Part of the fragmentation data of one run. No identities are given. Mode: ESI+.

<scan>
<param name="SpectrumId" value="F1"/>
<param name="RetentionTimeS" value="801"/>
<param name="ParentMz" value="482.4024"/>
<productMz>95.0839 116.0720 254.2841 350.3786 351.3806 404.4247 408.3814 436.3983 448.4238 480.5495 482.4037</productMz>
<i>2.4 3.0 4.9 35.2 11.3 2.6 3.1 3.3 2.4 6.9 100.0</i>
</scan>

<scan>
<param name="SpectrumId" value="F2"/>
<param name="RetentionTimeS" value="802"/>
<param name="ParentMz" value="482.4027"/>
<productMz>95.0849 238.2641 254.2840 350.3788 351.3831 352.3746 362.3798 404.4243 405.4255 464.5154 480.5117 480.5552 482.4031</productMz>
<i>2.9 3.0 3.9 26.9 7.5 2.0 1.8 2.3 3.0 2.3 2.3 6.1 100.0</i>
</scan>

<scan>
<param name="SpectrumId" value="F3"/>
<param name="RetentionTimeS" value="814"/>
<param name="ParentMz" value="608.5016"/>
<productMz>236.2411 306.2831 325.2108 328.2609 590.5941 605.4576 605.5342 606.4651 608.5021</productMz>
<i>4.1 8.3 3.8 5.5 6.8 4.1 3.9 4.4 100.0</i>
</scan>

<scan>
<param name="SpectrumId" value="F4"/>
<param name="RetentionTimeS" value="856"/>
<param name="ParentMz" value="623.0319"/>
<productMz>204.9696 228.9737 248.9817 269.9418 269.9980 289.9429 309.9453 311.9428 332.9423 333.9515 351.9577 353.9617 372.9440 393.9698 413.9814 415.9700 455.9878 457.9881 475.9937 477.9885 540.0037 541.0060 558.0198 623.0325</productMz>
<i>16.6 14.7 16.2 30.1 15.8 15.8 22.7 13.4 13.9 15.3 31.3 22.3 15.8 23.5 26.7 14.5 43.7 13.2 32.8 62.0 86.6 25.2 29.8 100.0</i>
</scan>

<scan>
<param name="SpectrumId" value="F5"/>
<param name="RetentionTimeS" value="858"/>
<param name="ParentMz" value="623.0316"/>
<productMz>127.9873 204.9729 229.9875 246.9197 267.9959 269.9384 285.9527 289.9417 290.9238 291.9402 309.9517 329.9541 331.9561 333.9509 334.9544 373.9567 391.9745 393.9705 413.9754 415.9769 455.9822 475.9904 477.9896 540.0086 541.0121 558.0174 559.0067 623.0270</productMz>
<i>27.7 18.3 15.4 16.7 16.5 19.3 27.5 33.5 24.8 37.6 22.2 16.7 32.8 20.4 22.9 17.4 28.0 58.0 33.5 23.4 22.0 53.0 67.9 60.1 29.8 55.7 20.9 100.0</i>
</scan>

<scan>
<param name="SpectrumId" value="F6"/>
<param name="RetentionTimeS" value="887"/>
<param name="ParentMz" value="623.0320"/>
<productMz>287.9450 289.9400 290.9276 292.9164 310.9897 329.9554 393.9742 413.9733 414.9595 415.9699 416.9554 456.9915 475.9922 477.9881 540.0062 541.0083 558.0197 559.0117 623.0325</productMz>
<i>30.1 22.7 23.9 26.6 18.9 18.4 39.2 19.8 36.6 18.4 19.6 17.7 34.4 38.3 61.5 20.8 25.1 21.5 100.0</i>
</scan>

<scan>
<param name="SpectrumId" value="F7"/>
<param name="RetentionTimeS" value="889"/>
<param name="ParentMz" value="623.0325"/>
<productMz>248.9136 269.9366 285.9539 289.9381 290.9324 291.9389 311.9510 329.9589 331.9538 333.9518 351.9622 354.9576 371.9638 373.9759 391.9712 393.9669 411.9743 413.9790 415.9720 455.9865 475.9988 477.9864 540.0073 558.0159 623.0315</productMz>
<i>24.5 29.3 25.6 53.2 23.4 19.4 21.1 21.7 29.6 20.3 50.4 19.1 18.6 23.1 24.2 45.1 23.7 50.4 23.4 40.6 46.2 43.9 100.0 54.3 95.8</i>
</scan>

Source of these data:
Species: Homo sapiens
Acquired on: maXis
Study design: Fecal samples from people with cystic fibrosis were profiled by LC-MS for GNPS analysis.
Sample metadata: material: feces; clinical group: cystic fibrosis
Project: CF Fecal study
Keywords: cystic fibrosis, fecal
